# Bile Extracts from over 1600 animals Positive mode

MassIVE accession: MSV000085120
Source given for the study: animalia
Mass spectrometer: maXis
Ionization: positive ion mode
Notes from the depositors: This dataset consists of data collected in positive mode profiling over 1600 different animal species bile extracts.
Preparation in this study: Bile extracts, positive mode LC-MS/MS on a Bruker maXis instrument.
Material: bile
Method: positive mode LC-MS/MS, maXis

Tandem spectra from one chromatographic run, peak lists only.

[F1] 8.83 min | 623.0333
204.970	5
216.916	5
226.948	10
243.940	5
274.931	6
287.945	9
289.947	10
309.945	7
311.949	6
331.958	14
351.936	6
351.971	5
352.933	6
373.968	6
393.968	31
413.975	13
415.970	15
455.988	30
457.989	6
475.998	20
477.993	45
493.994	6
539.922	7
540.005	93
541.013	17
558.015	29
602.027	8
623.029	100

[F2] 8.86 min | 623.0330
226.949	6
267.944	7
268.925	6
269.944	7
274.932	10
289.949	11
291.939	9
309.951	5
331.958	18
333.928	5
336.956	6
353.955	7
371.967	6
393.924	10
393.966	32
413.974	8
415.971	22
455.988	24
456.989	5
475.990	23
477.001	5
477.983	31
478.992	8
539.923	14
540.004	100
541.008	15
558.017	43
623.030	96

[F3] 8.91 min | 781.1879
146.981	1
184.073	2
225.045	1
285.014	1
299.063	1
300.062	1
301.063	1
355.067	2
356.074	1
357.064	1
358.069	1
359.031	1
361.023	1
372.107	1
430.076	1
599.498	1
781.188	100

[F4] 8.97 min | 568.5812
149.002	1
149.050	1
158.933	3
158.963	7
184.875	2
202.903	1
203.137	3
226.888	2
226.954	7
252.846	1
252.880	1
311.305	2
429.295	2
431.169	1
536.358	2
566.562	3
568.581	100

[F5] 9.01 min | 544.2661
135.001	27
175.030	8
184.886	15
200.954	7
210.186	6
242.803	6
252.871	9
256.254	6
312.307	7
540.532	6
540.562	6
541.494	12
541.565	21
542.263	7
542.539	11
544.269	100

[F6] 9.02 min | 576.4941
135.004	7
158.968	5
166.999	3
184.886	3
226.945	3
266.098	3
346.786	4
371.157	4
574.536	4
576.494	100

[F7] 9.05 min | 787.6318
184.073	100
185.075	7
405.214	4
405.311	69
406.313	21
407.320	4
423.319	23
424.326	8
446.342	5

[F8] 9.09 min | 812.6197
124.999	3
146.982	13
184.071	82
185.077	6
200.951	4
576.486	3
603.525	3
604.541	4
625.512	4
626.513	4
750.504	3
810.487	4
812.622	100

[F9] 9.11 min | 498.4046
122.068	4
126.022	3
158.962	23
175.104	3
184.889	4
191.096	5
226.927	12
226.954	15
275.107	5
309.136	4
431.298	4
470.351	4
470.413	17
471.394	7
498.403	100

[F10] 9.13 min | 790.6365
184.072	100
185.072	11
216.922	4
280.286	5
281.300	4
292.296	20
293.291	14
300.292	9
310.241	3
310.310	46
311.307	9
328.322	17
329.324	7
342.302	5
346.331	7
405.308	8
574.551	6
592.512	8
592.547	8
593.569	7
610.570	60
611.463	4
611.501	4
611.578	22
612.584	6
628.574	15
629.588	6
630.598	6

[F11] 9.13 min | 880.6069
146.981	11
165.025	4
184.064	5
215.095	3
225.131	3
226.959	4
271.081	3
322.259	4
524.311	3
544.270	4
586.250	3
603.500	3
626.508	3
750.504	3
810.487	4
810.564	4
812.620	100
813.492	11
813.623	53
814.631	15
815.646	3
834.580	4

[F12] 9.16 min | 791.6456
184.071	89
185.076	32
186.077	9
223.059	7
280.290	7
292.298	43
293.292	27
300.289	18
310.235	6
310.309	58
311.313	12
321.286	6
328.319	40
329.329	9
342.285	7
346.333	7
574.552	8
592.569	23
593.573	13
594.548	7
610.575	100
611.453	6
611.492	6
611.586	44
612.578	12
628.578	26
629.600	12
630.595	7

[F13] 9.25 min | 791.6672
184.038	4
184.071	39
185.073	5
255.212	5
292.294	3
328.309	3
365.314	21
366.316	5
383.327	12
405.304	8
407.232	4
407.325	100
408.328	22
409.334	5
425.336	42
426.339	15
448.345	6
610.573	6

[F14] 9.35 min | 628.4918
560.363	3
560.435	17
560.502	100
561.422	4
561.503	49
562.505	8

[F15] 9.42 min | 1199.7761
216.921	2
449.098	2
563.244	1
920.440	1
1196.314	3
1197.214	2
1197.321	2
1197.750	7
1198.207	3
1199.781	100

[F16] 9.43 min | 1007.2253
140.042	6
218.918	5
226.950	8
270.979	6
939.805	6
1004.939	6
1005.037	11
1005.221	100
1007.231	90

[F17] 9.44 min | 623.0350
208.967	10
226.947	17
264.266	18
267.937	10
290.900	10
290.937	13
291.928	13
331.946	22
349.967	10
351.928	10
351.963	15
353.961	18
393.973	29
395.984	13
413.935	11
413.989	21
415.974	24
416.956	10
455.917	10
455.985	20
457.988	15
475.981	23
477.986	75
539.910	13
540.012	100
558.020	58
559.020	11
560.493	12

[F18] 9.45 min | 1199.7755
378.338	2
619.292	2
1195.309	3
1195.839	2
1196.292	3
1196.363	4
1197.227	3
1197.306	3
1197.787	3
1198.260	2
1199.772	100

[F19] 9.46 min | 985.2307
132.982	5
167.052	11
225.040	7
226.050	9
226.948	7
232.908	6
239.097	11
243.088	6
300.058	8
301.055	13
355.064	7
356.050	7
357.072	6
359.010	7
361.017	10
415.040	8
421.361	5
430.085	5
434.081	6
827.471	5
983.690	5
985.223	100

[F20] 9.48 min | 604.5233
135.003	12
157.136	6
604.527	100

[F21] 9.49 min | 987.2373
167.054	7
216.920	8
226.947	6
239.092	8
270.989	6
294.947	8
299.063	11
300.063	8
305.084	6
336.918	8
355.047	6
355.076	7
356.072	6
357.076	8
415.007	9
437.174	6
565.071	7
604.525	12
782.505	6
985.057	10
985.122	8
985.227	80
987.239	100

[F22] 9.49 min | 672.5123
200.963	5
216.923	7
226.947	4
539.345	3
560.488	4
586.484	3
603.291	4
604.370	5
604.526	100
605.409	5
605.529	32
606.477	5
606.533	12
626.478	3

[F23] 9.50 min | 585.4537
184.889	7
252.262	16
253.271	10
255.179	5
264.265	100
265.271	23
266.276	5
282.276	11
283.280	11
311.089	5
485.359	7
511.366	5
566.562	7
567.389	6
582.592	5
583.393	6

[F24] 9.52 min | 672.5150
604.524	100
605.406	4
605.534	48
606.537	12

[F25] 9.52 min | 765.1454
158.959	40
184.066	26
226.926	25
226.952	100
299.055	40
356.085	23
375.075	25
429.101	21
560.464	31
560.500	29
630.531	35

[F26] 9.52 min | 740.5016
158.961	4
604.524	100
605.526	40
606.459	6
606.533	15

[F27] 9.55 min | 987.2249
216.931	7
225.037	10
226.043	6
226.953	20
239.030	6
239.092	11
240.068	6
298.004	5
299.056	17
300.069	9
301.061	7
302.057	5
357.052	6
359.021	5
360.019	11
415.032	7
418.039	6
431.067	6
432.098	6
463.239	6
490.871	5
562.501	6
604.535	8
779.551	7
781.562	6
985.096	16
985.232	100
987.236	96

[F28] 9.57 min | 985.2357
158.959	7
225.041	11
226.039	7
226.946	17
239.097	39
240.095	8
241.082	8
295.102	12
299.039	15
299.066	30
300.050	11
301.058	9
355.071	9
356.069	15
357.062	12
359.035	16
360.015	10
361.030	15
415.028	7
417.021	12
429.068	9
429.099	19
430.085	9
431.048	7
431.096	10
432.082	10
503.109	9
985.233	100

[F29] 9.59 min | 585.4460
175.070	2
176.065	2
248.244	3
252.263	6
257.148	3
264.266	15
265.264	4
282.271	4
283.267	2
295.912	2
401.276	2
511.380	4
513.386	2
529.294	2
529.380	5
542.463	2
582.575	3
585.445	100

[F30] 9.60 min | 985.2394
167.056	11
225.046	16
226.954	16
227.034	9
239.054	6
239.090	33
240.093	8
241.092	7
281.050	9
299.061	31
300.068	15
301.062	9
355.068	22
356.069	21
357.065	20
359.028	23
360.024	15
361.011	8
375.079	6
415.040	9
416.042	8
419.009	8
420.988	6
429.088	14
430.095	13
504.092	10
779.506	7
985.244	100
